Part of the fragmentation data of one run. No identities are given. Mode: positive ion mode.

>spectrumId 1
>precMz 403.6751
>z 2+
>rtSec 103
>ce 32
#Product m/z	I %
84.0445	62
84.0810	73
88.0393	16
101.0709	18
102.0553	14
110.0719	100
113.0714	16
126.0555	26
129.1024	57
167.0930	18
173.1281	17
195.0869	40
218.1505	70
221.1037	22
249.0990	16
250.0825	16
265.1306	22
293.1247	14
308.1559	27
317.1602	25
359.1925	20
372.6781	71
373.1732	25
381.6814	77
382.1775	29
383.1827	16
431.2688	16
470.2357	20

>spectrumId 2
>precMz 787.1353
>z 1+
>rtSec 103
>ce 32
#Product m/z	I %
70.0291	10
144.9588	3
166.9566	3
184.9640	26
186.9709	7
202.9756	10
204.9797	5
226.9752	35
227.0232	3
238.9747	66
239.0266	4
240.9912	16
244.9857	18
250.9753	10
253.9860	4
256.9884	11
259.0009	6
262.9759	6
268.9859	28
278.9813	100
280.9855	5
298.9962	42
317.0068	72
371.0193	4
383.0187	4
411.0237	70
431.0375	4
543.0662	40

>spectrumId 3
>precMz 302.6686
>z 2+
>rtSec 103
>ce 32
#Product m/z	I %
60.0446	4
72.0813	9
84.0446	8
84.0810	11
86.0965	100
87.0997	3
110.0716	5
127.0863	5
129.1020	31
130.0498	6
142.0861	6
147.0749	5
156.0772	13
173.1279	4
187.1079	60
188.1109	4
215.1033	21
216.1372	12
241.0824	6
258.1068	14
276.1165	4
286.1431	3
302.6674	6
327.1679	4
345.1757	9
404.2098	7
491.2462	30
492.2457	6

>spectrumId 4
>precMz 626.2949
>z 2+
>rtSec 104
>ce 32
#Product m/z	I %
95.9606	2
101.0706	3
110.0715	10
113.0697	4
129.1033	4
136.9305	4
158.0939	4
216.5602	3
218.1468	3
241.1255	3
266.9725	4
380.9981	11
382.0035	10
399.0024	3
400.0135	4
431.2750	6
551.5922	3
559.7783	5
560.2778	3
568.3361	4
583.2658	3
595.7879	7
604.0740	4
604.3013	100
604.8020	50
626.2857	21

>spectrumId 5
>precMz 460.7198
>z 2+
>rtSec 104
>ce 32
#Product m/z	I %
84.0442	43
84.0809	39
105.0660	73
110.0705	31
129.1025	84
130.0513	36
132.1030	29
147.0765	76
181.0617	23
199.0712	23
216.0977	100
218.1156	19
240.1349	28
315.1603	23
329.0310	22
414.1201	34
443.1993	27
451.7062	33
705.3411	62

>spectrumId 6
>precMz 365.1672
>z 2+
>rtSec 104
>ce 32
#Product m/z	I %
70.0287	7
70.0653	51
84.0445	6
87.0556	22
88.0396	14
98.0233	5
112.0878	5
113.0346	11
116.0710	33
148.5490	6
163.5551	4
167.0444	4
195.0762	4
212.0651	10
221.0684	68
235.0673	22
243.5790	100
291.1140	4
328.0800	4
339.6268	5
348.1394	9
386.2094	6
486.1499	3
501.2340	9
581.2104	5
598.2454	6
614.2471	4
615.2628	8

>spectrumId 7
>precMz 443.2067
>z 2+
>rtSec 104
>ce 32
#Product m/z	I %
72.0810	4
84.0447	6
102.0545	5
110.0714	85
111.0745	10
166.1249	4
183.1131	9
201.1231	6
209.1400	13
210.1431	9
211.1457	9
237.1349	9
238.1378	11
239.1417	10
241.1281	6
367.6833	12
368.1845	6
376.6885	14
378.6859	5
390.6841	14
399.6994	5
425.1955	7
434.2077	21
434.7036	7
443.2087	100
514.2853	4
615.3032	5
643.2946	6

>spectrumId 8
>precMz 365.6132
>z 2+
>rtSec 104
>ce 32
#Product m/z	I %
70.0289	4
70.0652	45
84.0443	6
87.0553	18
88.0395	10
98.0233	6
113.0346	14
116.0707	29
157.5551	4
163.5547	5
172.5600	9
184.0706	6
186.0664	3
196.0620	3
212.0639	9
221.0682	72
221.5693	12
235.0657	22
243.5791	100
244.0801	20
255.1103	4
291.1075	4
318.6229	4
339.6305	4
348.1429	8
386.2130	5
501.2374	8
615.2745	5

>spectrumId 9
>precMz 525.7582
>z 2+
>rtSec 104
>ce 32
#Product m/z	I %
84.0446	12
84.0809	5
101.0712	11
110.0715	21
129.0676	3
129.1022	9
181.0610	3
195.0847	2
197.1042	3
218.1517	3
221.1014	4
227.0659	5
244.0934	3
249.0990	2
284.6683	3
342.2261	3
355.1232	5
404.2171	4
412.7246	3
431.2716	12
481.2347	5
481.7320	3
490.2426	4
503.2264	3
516.7545	4
517.2468	6
525.7582	100
568.3305	8

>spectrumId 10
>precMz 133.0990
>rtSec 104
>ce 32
#Product m/z	I %
69.0696	2
70.0733	8
86.0964	22
87.1001	100

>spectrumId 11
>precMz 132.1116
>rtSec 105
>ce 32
#Product m/z	I %
69.0700	9
86.0965	100

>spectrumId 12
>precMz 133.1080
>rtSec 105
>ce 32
#Product m/z	I %
69.0700	3
70.0733	9
86.0965	26
87.1002	100
133.1052	4

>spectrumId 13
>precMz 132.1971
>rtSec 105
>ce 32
#Product m/z	I %
69.0700	9
86.0965	100
87.1001	4

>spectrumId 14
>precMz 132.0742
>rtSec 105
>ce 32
#Product m/z	I %
69.0700	9
86.0964	100

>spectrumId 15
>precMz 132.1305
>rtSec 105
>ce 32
#Product m/z	I %
69.0700	9
86.0964	100
87.1001	2

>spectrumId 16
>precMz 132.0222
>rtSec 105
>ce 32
#Product m/z	I %
69.0700	9
86.0964	100

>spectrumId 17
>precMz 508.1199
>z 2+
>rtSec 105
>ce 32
#Product m/z	I %
73.0286	4
85.0285	8
97.0281	3
110.9748	2
113.0346	27
115.0394	10
133.0497	26
150.9817	6
168.9918	7
198.0288	9
207.0350	6
208.0371	12
211.0025	6
223.0028	10
235.0025	3
253.0141	4
263.0088	23
264.0506	100
264.5515	16
281.0189	5
283.0255	7
301.0330	5
386.0873	6
395.0508	30
396.0487	3
413.0609	6
527.0930	7
545.0972	3

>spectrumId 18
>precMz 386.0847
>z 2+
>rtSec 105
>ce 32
#Product m/z	I %
55.0181	6
57.0337	19
73.0286	13
85.0284	19
97.0288	6
110.9754	11
113.0346	42
115.0391	27
133.0497	59
150.9819	19
168.9924	25
187.0037	7
198.0292	27
207.0353	16
208.0369	31
211.0030	16
223.0031	20
229.0139	6
241.0124	6
253.0136	10
263.0086	51
264.0510	100
264.5510	15
281.0197	16
283.0247	12
301.0347	13
395.0506	58
413.0600	10

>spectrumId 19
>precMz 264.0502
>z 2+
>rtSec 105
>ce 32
#Product m/z	I %
55.0182	6
57.0338	13
73.0286	8
85.0285	12
86.0965	76
87.1001	9
97.0284	5
98.9754	4
110.9756	8
113.0346	16
115.0391	13
132.1021	100
133.0496	20
133.1055	17
150.9816	9
168.9921	23
187.0027	24
198.0293	5
207.0346	5
208.0365	6
211.0029	7
223.0025	8
229.0125	7
241.0131	8
253.0130	7
281.0192	16
301.0360	4
395.0504	7

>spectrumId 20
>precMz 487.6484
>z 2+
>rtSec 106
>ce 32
#Product m/z	I %
84.0452	3
86.0954	2
113.0346	16
132.1019	5
172.5612	4
183.1097	2
186.0649	3
212.0631	4
221.0686	45
221.5698	5
226.0629	2
235.0664	15
243.5210	4
243.5790	100
244.0792	42
352.1416	3
358.1219	5
413.1527	7
457.1394	11

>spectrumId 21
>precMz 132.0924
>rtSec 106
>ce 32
#Product m/z	I %
69.0701	9
86.0965	100

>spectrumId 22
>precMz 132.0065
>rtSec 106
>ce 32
#Product m/z	I %
69.0701	10
86.0965	100

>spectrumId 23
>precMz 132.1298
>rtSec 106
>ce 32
#Product m/z	I %
69.0701	9
86.0965	100
87.1003	3

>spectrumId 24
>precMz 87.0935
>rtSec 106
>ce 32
#Product m/z	I %
53.0027	3
54.0059	4
57.0577	8
58.0551	4
58.0603	13
59.0688	6
68.0578	2
69.0699	10
70.0734	100

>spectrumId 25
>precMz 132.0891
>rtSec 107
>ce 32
#Product m/z	I %
69.0700	9
86.0965	100

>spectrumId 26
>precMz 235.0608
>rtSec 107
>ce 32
#Product m/z	I %
60.0448	1
70.0650	1
131.0532	1
148.0801	1
175.0031	1
193.0144	2
235.0611	100

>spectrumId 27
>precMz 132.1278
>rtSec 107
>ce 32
#Product m/z	I %
69.0701	9
86.0965	100

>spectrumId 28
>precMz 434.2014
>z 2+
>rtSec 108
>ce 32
#Product m/z	I %
84.0444	12
84.0808	19
101.0708	4
110.0714	55
120.0659	7
129.1024	51
156.0766	4
221.1048	7
222.1257	7
239.1151	11
240.1368	14
249.0979	4
257.1237	9
337.1510	4
350.1485	4
355.1615	8
360.6736	12
361.1741	4
374.6713	9
375.1694	4
383.6784	9
403.2012	4
416.6827	4
425.1959	16
425.6920	12
434.2023	100
483.2204	4
628.2645	5

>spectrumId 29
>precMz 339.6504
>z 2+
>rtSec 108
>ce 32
#Product m/z	I %
60.0445	7
82.0289	40
84.0444	26
84.0809	28
86.0969	11
100.0400	13
102.0544	14
106.0500	21
128.0346	63
129.1024	100
145.0600	10
206.0922	7
211.0702	7
216.1352	22
226.0139	25
227.1010	8
229.0794	12
236.1136	24
245.1196	48
245.6178	11
254.1234	21
257.0754	8
291.1653	12
316.6469	31
317.1482	9
378.1982	27
489.2281	11
507.2379	17

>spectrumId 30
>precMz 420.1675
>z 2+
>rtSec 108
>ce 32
#Product m/z	I %
84.0443	11
88.0394	9
101.0713	9
110.0716	51
129.0656	3
136.0399	4
136.0768	5
140.0331	6
156.0471	3
156.0770	100
157.0613	6
176.0654	22
185.0560	4
202.0832	5
209.0556	4
221.1044	3
237.1234	9
249.1009	5
261.0495	3
266.1246	3
267.1083	7
319.1403	4
359.6274	4
368.1396	10
368.6420	3
378.1428	4
395.1712	6
527.2189	6

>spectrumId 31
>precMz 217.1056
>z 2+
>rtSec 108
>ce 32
#Product m/z	I %
60.0447	21
70.0285	2
70.0653	7
74.0602	22
84.0445	19
84.9594	2
116.0708	100
130.0501	7
170.0446	7
175.1187	5
188.9253	2
199.1083	9
202.9648	3
286.1503	7
304.1607	3

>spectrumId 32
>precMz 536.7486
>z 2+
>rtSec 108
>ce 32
#Product m/z	I %
83.5194	2
84.0811	3
101.0707	2
110.0718	9
124.7201	1
187.1088	3
216.1014	4
261.0348	2
286.1179	2
323.0172	2
423.7179	8
424.2222	3
492.2229	10
492.7206	5
501.2299	5
501.7291	2
528.2419	6
528.7407	2
536.7488	100
573.2953	2
969.0618	2
1050.5096	2

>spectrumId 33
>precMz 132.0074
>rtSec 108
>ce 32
#Product m/z	I %
69.0700	10
86.0965	100

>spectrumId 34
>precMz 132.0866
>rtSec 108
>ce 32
#Product m/z	I %
69.0701	9
86.0965	100

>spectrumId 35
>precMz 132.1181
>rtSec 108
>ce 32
#Product m/z	I %
69.0700	7
86.0965	100
87.1008	5

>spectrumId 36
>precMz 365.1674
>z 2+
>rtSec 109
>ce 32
#Product m/z	I %
70.0291	8
70.0652	100
87.0554	45
88.0395	22
98.0238	12
112.0877	8
113.0356	6
116.0707	71
184.0715	13
196.0622	8
212.0651	11
221.0681	34
229.0939	6
235.0684	9
243.5789	40
255.1090	8
291.1094	7
318.6203	10
327.1361	6
339.6302	9
348.1410	20
356.6562	7
386.2156	9
466.1738	6
501.2386	17
581.2022	8
598.2281	6
615.2675	12

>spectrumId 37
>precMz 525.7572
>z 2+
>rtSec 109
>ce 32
#Product m/z	I %
84.0445	10
84.0809	4
101.0710	11
110.0715	19
129.0675	3
129.1021	7
181.0604	3
197.1046	2
199.0715	2
218.1501	3
221.1031	3
227.0666	6
244.0925	3
249.0984	2
284.6694	3
342.2291	3
355.1240	5
404.2143	3
412.7314	3
431.2719	11
481.2365	6
481.7357	3
490.2412	4
516.7547	3
517.2466	7
517.7446	2
525.7582	100
568.3344	8

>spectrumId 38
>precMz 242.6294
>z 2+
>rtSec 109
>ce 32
#Product m/z	I %
60.0446	36
84.0445	7
84.0808	4
86.0965	47
87.0554	7
104.1072	14
110.0715	50
128.1069	12
129.0658	6
155.1183	6
156.0770	51
173.1286	100
174.1316	7
176.0824	6
183.9107	6
199.1140	4
201.1240	4
220.1195	15
221.0674	16
221.1059	13
225.0990	4
248.1151	23
249.0986	36
250.0995	4
266.1252	19
267.1092	37
284.1372	6
397.2216	5

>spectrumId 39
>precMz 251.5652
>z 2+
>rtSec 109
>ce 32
#Product m/z	I %
59.0370	14
60.0447	8
70.0286	12
72.0809	9
84.0446	54
85.0283	10
88.0394	36
102.0551	81
155.0430	82
162.0446	7
171.0485	10
187.1084	10
194.0515	13
205.0455	13
214.0518	7
220.0495	24
228.5597	10
229.0549	100
229.5548	21
251.5669	8
267.0426	7
311.0330	7
326.0428	11
328.0593	33
344.0566	7
352.0586	8
356.0502	12
369.0843	9

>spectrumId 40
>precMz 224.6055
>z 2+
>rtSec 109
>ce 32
#Product m/z	I %
84.0443	6
110.0715	4
130.0499	3
136.0759	4
176.0811	3
187.1076	9
206.1005	2
207.0326	9
208.0328	15
209.0325	7
210.0123	6
211.0122	3
215.1036	3
221.1035	6
226.1226	2
227.0415	100
228.0223	18
229.0060	13
249.0977	4

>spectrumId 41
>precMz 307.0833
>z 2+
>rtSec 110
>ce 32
#Product m/z	I %
70.0654	6
76.0219	3
76.0394	17
84.0445	75
116.0167	3
129.1026	3
130.0500	100
131.0461	9
136.0767	3
140.0170	5
142.0510	4
162.0235	8
177.0332	25
179.0489	14
199.0710	5
209.0069	5
211.0213	6
231.0435	33
233.0603	4
235.0213	15
243.0430	12
257.0780	8
267.0547	5
275.5674	9
298.5702	7
307.0827	6
355.0749	24
409.0880	5

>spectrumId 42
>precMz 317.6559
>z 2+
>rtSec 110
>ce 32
#Product m/z	I %
60.0447	13
74.0603	9
82.0288	43
84.0445	47
84.0809	36
86.0962	15
100.0396	17
102.0550	20
106.0503	13
110.0243	9
110.0716	12
128.0344	61
129.1024	100
130.0500	16
136.0761	35
147.0757	16
216.1346	16
229.0820	12
230.1508	14
232.1294	28
234.1086	13
236.1128	9
294.6532	15
308.6413	8
317.6520	9
362.2032	11
378.2009	13
463.2480	28

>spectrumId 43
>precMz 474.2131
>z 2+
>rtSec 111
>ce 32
#Product m/z	I %
70.0655	12
84.0445	47
84.0808	12
88.0395	19
101.0713	26
106.0501	38
110.0715	100
129.1023	27
132.1025	15
133.0615	30
197.1020	22
199.0724	18
209.1417	19
216.0992	19
217.0833	20
223.1203	11
244.0933	24
341.1888	10
434.6997	18
445.2404	11
468.8831	10
583.3008	24
593.2631	10
642.3352	9
642.8136	11
652.2925	11
670.3248	15
703.3309	18

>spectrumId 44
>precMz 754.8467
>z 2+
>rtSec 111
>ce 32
#Product m/z	I %
110.0714	44
111.0747	2
129.1024	3
138.0668	3
164.1183	10
192.1143	2
209.1399	25
210.1430	3
237.1346	12
253.0936	3
334.1510	3
352.1614	3
605.3370	5
636.7852	2
652.2652	3
686.3219	2
702.3242	4
702.8282	2
745.8491	5
746.3321	5
746.8370	2
754.8506	100
857.4183	7
858.4189	3
904.3574	2
1157.5135	3
1272.5524	7
1273.5715	4

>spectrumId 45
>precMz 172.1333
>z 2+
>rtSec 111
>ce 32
#Product m/z	I %
79.9492	12
80.9453	37
84.0813	10
86.0968	6
98.9559	14
112.9714	6
115.9705	12
116.9662	46
126.0556	8
126.1277	16
129.9867	6
130.9824	27
131.9537	18
136.9317	7
140.0065	7
144.9614	13
144.9979	24
146.9774	8
154.1235	12
154.9429	9
154.9829	18
156.9976	6
158.0169	37
158.9873	6
159.0134	100
159.0431	5
159.9852	34
172.1297	46

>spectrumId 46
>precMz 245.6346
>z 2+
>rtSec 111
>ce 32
#Product m/z	I %
72.0811	2
74.0602	6
84.0445	5
86.0966	9
104.1070	2
113.0346	100
114.0382	5
115.0390	2
129.1024	2
133.0504	2
175.1185	4
187.1075	2
201.1242	2
227.0687	4
229.1167	2
274.1880	7
389.2128	3

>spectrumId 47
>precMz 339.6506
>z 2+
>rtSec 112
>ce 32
#Product m/z	I %
60.0444	11
82.0287	49
84.0443	29
84.0810	31
100.0393	13
102.0549	15
106.0499	22
110.0237	13
128.0343	57
129.1023	100
145.0603	7
185.0920	8
211.0712	8
216.1344	20
227.1050	11
229.0809	8
236.1134	26
245.1188	41
254.1238	17
291.1660	13
295.6380	8
308.6338	11
316.6491	34
317.1526	11
378.1980	31
384.1871	11
489.2281	10
507.2470	22

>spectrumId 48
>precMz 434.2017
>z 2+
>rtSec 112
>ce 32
#Product m/z	I %
74.0598	5
84.0448	11
84.0809	25
101.0709	5
110.0714	63
120.0661	7
129.1024	65
156.0767	4
221.1044	8
222.1249	8
239.1145	11
240.1355	14
244.0930	4
249.0968	8
257.1232	10
337.1516	6
355.1632	11
360.6730	12
361.1729	5
374.6725	10
375.1709	6
383.6754	9
403.2002	5
416.6857	5
425.1995	20
425.6920	18
434.2020	100
628.2618	6

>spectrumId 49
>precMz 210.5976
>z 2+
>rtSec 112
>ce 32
#Product m/z	I %
56.0499	29
58.0654	9
70.0654	6
74.0603	48
84.0445	19
86.0962	7
105.0318	5
110.0713	49
136.0763	9
144.9980	6
149.9608	12
151.0863	5
151.5573	5
154.3359	5
155.0842	6
156.0773	100
156.1039	9
157.0802	5
164.0771	7
164.1070	6
166.0619	6
192.0656	12
229.0007	27
273.1336	6
299.1161	9
301.1293	17
319.1401	20

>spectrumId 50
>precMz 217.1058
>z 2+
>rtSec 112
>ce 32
#Product m/z	I %
60.0448	9
70.0656	7
74.0602	22
84.0445	33
84.9601	3
102.0552	2
116.0707	100
130.0505	4
170.0464	3
170.9148	4
175.1191	8
186.9683	2
188.9240	5
198.9093	2
199.1057	11
202.9642	4
286.1507	14
304.1612	6

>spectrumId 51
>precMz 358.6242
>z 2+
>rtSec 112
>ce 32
#Product m/z	I %
70.0291	9
70.0655	6
84.0445	18
84.0806	14
86.0965	23
87.0554	100
110.0717	18
116.0707	31
120.0807	17
129.0660	9
129.1035	12
132.1012	8
171.0769	20
195.0762	29
196.0618	41
212.1016	19
213.0879	40
216.0957	19
227.0657	15
230.1136	45
244.0929	24
271.0995	12
299.6133	7
305.6105	14
314.6163	47
315.1218	11
336.6102	12
337.1119	6

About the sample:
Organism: Homo sapiens
Acquired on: Thermo Q Exactive HF-X Orbitrap
Clinical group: low semen quality
Birth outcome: Not-live birth
Material: seminal plasma
This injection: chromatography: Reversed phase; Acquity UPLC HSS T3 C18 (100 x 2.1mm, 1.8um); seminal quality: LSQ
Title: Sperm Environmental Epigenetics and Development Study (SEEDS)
